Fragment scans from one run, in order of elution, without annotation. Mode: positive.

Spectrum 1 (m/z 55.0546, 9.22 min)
51.023/0.02
53.003/0.18
53.039/0.37
55.055/1.00

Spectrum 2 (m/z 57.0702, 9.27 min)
53.003/1.00

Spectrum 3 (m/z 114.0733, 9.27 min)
72.081/0.05
72.937/1.00
73.047/0.15
90.948/0.64
91.057/0.63
108.958/0.18

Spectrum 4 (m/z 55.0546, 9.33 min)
51.023/0.02
53.003/0.19
53.039/0.39
55.055/1.00

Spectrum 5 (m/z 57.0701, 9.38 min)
53.003/1.00

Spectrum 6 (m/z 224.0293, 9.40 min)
62.982/0.03
63.040/0.03
72.000/0.03
73.949/0.03
83.014/0.03
139.982/0.05
156.998/0.07
196.017/0.03
199.045/0.10
200.972/0.05
201.061/0.05
224.029/1.00

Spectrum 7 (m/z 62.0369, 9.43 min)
52.785/0.05
53.355/0.05
56.029/0.04
59.521/0.12
62.037/1.00

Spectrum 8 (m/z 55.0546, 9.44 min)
51.023/0.02
53.003/0.21
53.039/0.37
55.055/1.00

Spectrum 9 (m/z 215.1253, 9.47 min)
74.060/0.02
74.096/0.02
75.100/0.01
144.980/0.01
151.819/0.01
158.012/0.02
215.125/1.00

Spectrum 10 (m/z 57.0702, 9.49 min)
53.003/1.00

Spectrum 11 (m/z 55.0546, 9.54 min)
51.023/0.02
53.003/0.20
53.039/0.35
55.055/1.00

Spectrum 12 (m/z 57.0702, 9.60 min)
53.002/1.00

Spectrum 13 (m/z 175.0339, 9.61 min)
52.045/0.04
62.982/0.10
88.022/0.10
151.939/0.13
175.034/1.00

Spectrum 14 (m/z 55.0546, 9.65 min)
51.023/0.02
53.003/0.17
53.039/0.37
55.055/1.00

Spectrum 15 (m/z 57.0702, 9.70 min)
53.003/1.00

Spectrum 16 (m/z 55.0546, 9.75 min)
51.023/0.02
53.003/0.15
53.039/0.40
55.055/1.00

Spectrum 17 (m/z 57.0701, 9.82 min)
53.003/1.00

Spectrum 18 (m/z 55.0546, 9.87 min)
51.023/0.02
53.003/0.19
53.039/0.37
55.055/1.00

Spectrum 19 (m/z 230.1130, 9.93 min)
100.085/0.05
139.095/0.24
140.071/0.21
167.110/0.14
168.094/0.73
174.074/0.15
184.089/0.48
185.120/0.14
186.075/0.04
202.070/0.05
213.087/1.00

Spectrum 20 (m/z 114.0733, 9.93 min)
72.081/0.08
72.937/0.97
73.047/0.26
90.948/0.59
91.057/1.00
108.958/0.16

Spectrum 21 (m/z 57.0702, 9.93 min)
53.003/1.00

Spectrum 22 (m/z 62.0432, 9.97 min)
51.182/0.03
59.521/0.12
62.043/1.00

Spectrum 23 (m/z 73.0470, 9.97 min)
55.055/1.00

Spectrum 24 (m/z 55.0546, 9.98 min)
51.023/0.02
53.003/0.20
53.039/0.37
55.055/1.00

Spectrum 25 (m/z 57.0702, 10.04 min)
53.003/1.00

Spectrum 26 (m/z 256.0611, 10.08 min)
59.999/0.48
92.081/0.89
131.047/1.00
212.944/0.64

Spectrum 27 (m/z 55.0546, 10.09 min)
51.023/0.02
53.003/0.20
53.039/0.38
55.055/1.00

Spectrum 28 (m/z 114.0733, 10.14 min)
72.081/0.07
72.937/0.74
73.047/0.24
90.948/0.49
91.057/1.00
108.958/0.13

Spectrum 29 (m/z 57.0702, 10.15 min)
53.003/1.00

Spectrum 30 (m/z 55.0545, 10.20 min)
51.023/0.03
53.003/0.18
53.039/0.40
55.055/1.00

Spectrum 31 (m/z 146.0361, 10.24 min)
72.937/0.51
84.105/0.43
90.948/0.67
100.047/0.86
100.076/0.92
105.070/0.85
111.067/0.36
118.065/1.00
121.966/0.51
128.050/0.58
128.071/0.55

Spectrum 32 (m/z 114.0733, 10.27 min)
72.081/0.07
72.937/0.73
73.047/0.21
90.948/0.46
91.057/1.00
108.958/0.11

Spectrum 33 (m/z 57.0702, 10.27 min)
53.003/1.00

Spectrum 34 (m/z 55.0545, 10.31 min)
51.023/0.02
53.003/0.18
53.039/0.41
55.055/1.00

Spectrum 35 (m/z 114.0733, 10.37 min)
72.081/0.07
72.937/0.63
73.047/0.24
90.948/0.42
91.057/1.00
108.958/0.11

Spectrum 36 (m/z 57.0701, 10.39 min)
53.003/1.00

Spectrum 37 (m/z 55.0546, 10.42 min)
53.003/0.18
53.039/0.40
55.055/1.00

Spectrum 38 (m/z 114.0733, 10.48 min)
72.081/0.06
72.937/0.59
73.047/0.25
90.948/0.41
91.057/1.00
108.958/0.10

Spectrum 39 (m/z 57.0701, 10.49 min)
53.003/1.00

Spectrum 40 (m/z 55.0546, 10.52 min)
51.023/0.02
53.003/0.18
53.039/0.40
55.055/1.00

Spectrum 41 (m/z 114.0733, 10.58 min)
72.081/0.06
72.937/0.60
73.047/0.24
90.948/0.39
91.057/1.00
108.958/0.10

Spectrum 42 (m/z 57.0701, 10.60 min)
53.003/1.00

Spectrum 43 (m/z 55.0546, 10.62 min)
51.023/0.02
53.003/0.18
53.039/0.37
55.055/1.00

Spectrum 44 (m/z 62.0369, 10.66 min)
50.645/0.05
59.521/0.09
62.037/1.00

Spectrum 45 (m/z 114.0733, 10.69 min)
72.081/0.05
72.937/0.55
73.047/0.25
90.948/0.36
91.057/1.00
108.958/0.09

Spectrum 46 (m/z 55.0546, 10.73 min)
51.023/0.03
53.003/0.19
53.039/0.41
55.055/1.00

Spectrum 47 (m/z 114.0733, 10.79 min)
72.081/0.04
72.937/0.52
73.047/0.24
90.948/0.33
91.057/1.00
108.958/0.09

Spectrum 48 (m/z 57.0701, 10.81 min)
53.003/1.00

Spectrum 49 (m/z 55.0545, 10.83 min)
53.003/0.21
53.039/0.40
55.055/1.00

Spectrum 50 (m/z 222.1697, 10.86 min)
177.128/0.59
181.072/0.64
187.060/1.00
188.111/0.64
202.221/0.43
204.106/0.67
205.113/0.93
207.114/0.53

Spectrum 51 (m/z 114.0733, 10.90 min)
72.081/0.05
72.937/0.52
73.047/0.24
90.948/0.35
91.057/1.00
108.958/0.08

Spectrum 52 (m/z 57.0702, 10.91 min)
53.003/1.00

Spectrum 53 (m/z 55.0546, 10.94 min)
53.003/0.19
53.039/0.38
55.055/1.00

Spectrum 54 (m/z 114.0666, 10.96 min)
72.081/0.06
72.937/0.55
73.047/0.24
90.948/0.37
91.057/1.00
108.958/0.11
114.066/0.17

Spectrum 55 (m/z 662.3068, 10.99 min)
86.096/0.04
104.107/0.12
184.073/1.00
662.307/0.15

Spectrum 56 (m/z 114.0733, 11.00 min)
72.081/0.06
72.937/0.55
73.047/0.23
90.948/0.36
91.057/1.00
108.958/0.09

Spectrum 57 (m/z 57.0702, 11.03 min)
53.003/1.00

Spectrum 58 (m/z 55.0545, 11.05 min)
51.023/0.02
53.003/0.20
53.039/0.40
55.055/1.00

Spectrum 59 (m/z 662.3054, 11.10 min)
86.096/0.04
104.107/0.26
184.073/1.00
662.307/0.22

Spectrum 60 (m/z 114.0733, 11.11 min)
71.029/0.06
72.081/0.10
72.937/0.78
73.047/0.22
90.948/0.51
91.057/1.00
108.958/0.15

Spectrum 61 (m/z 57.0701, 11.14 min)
53.002/1.00

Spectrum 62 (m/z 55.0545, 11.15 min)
51.023/0.02
53.003/0.21
53.039/0.36
55.055/1.00

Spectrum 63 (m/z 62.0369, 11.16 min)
52.371/0.08
55.139/0.06
58.526/0.06
59.521/0.18
62.037/1.00

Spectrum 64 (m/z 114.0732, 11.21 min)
71.029/0.08
72.081/0.13
72.937/1.00
73.047/0.20
80.034/0.05
90.948/0.64
91.057/0.86
108.958/0.17

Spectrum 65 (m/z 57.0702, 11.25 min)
53.003/1.00

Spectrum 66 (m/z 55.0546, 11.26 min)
51.023/0.01
53.003/0.19
53.039/0.35
55.055/1.00

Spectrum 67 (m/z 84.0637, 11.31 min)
56.050/1.00

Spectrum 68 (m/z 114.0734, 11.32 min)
71.029/0.09
72.081/0.13
72.937/1.00
73.047/0.20
90.948/0.66
91.057/0.86
108.958/0.17

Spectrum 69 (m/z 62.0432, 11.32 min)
56.395/0.04
59.521/0.06
62.043/1.00

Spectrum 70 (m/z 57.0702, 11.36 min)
53.003/1.00

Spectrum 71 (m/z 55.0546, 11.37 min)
51.023/0.02
53.003/0.19
53.039/0.36
55.055/1.00

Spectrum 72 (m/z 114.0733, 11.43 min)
71.029/0.09
72.081/0.14
72.937/1.00
73.047/0.21
86.071/0.05
90.948/0.56
91.057/0.83
108.958/0.17

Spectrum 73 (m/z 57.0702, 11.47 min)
53.003/1.00

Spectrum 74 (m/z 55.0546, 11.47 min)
53.003/0.17
53.039/0.34
55.055/1.00

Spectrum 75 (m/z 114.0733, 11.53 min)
68.050/0.04
71.029/0.10
72.081/0.14
72.937/1.00
73.047/0.18
80.034/0.06
86.071/0.04
90.948/0.62
91.057/0.84
108.958/0.20

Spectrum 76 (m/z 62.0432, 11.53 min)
53.068/0.04
57.848/0.04
59.522/0.04
62.043/1.00
62.046/0.13

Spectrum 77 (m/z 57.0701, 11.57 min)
53.003/1.00

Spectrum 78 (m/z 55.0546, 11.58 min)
51.023/0.02
53.003/0.17
53.039/0.37
55.055/1.00

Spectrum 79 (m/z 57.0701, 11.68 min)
53.003/1.00

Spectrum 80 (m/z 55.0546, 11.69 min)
53.003/0.17
53.039/0.41
55.055/1.00

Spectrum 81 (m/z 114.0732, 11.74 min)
68.050/0.04
71.029/0.16
72.081/0.15
72.937/1.00
73.047/0.22
80.034/0.08
86.071/0.05
90.948/0.64
91.057/0.94
108.958/0.17

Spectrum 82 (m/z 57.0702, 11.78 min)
53.003/1.00

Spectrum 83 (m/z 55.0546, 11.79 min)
51.023/0.02
53.003/0.20
53.039/0.39
55.055/1.00

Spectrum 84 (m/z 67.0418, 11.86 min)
52.345/0.35
52.931/0.31
53.003/0.55
53.563/0.29
53.772/0.30
56.927/0.27
64.873/0.31
65.039/1.00

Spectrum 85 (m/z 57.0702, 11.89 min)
53.003/1.00

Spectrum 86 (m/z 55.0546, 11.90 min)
53.003/0.21
53.039/0.39
55.055/1.00

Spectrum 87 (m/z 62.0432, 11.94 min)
51.036/0.04
58.586/0.04
59.521/0.08
62.043/1.00

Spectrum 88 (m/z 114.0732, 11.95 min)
68.050/0.04
71.029/0.11
72.081/0.14
72.937/1.00
73.047/0.21
80.034/0.12
86.071/0.05
90.948/0.60
91.001/0.05
91.057/1.00
108.958/0.15

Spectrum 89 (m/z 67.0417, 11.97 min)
50.478/0.23
53.003/0.34
57.402/0.26
61.733/0.27
65.039/1.00

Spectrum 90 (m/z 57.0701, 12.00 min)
53.003/1.00

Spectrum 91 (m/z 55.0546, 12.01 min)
53.003/0.18
53.039/0.39
55.055/1.00

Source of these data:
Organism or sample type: Homo sapiens
Material: plasma
Method: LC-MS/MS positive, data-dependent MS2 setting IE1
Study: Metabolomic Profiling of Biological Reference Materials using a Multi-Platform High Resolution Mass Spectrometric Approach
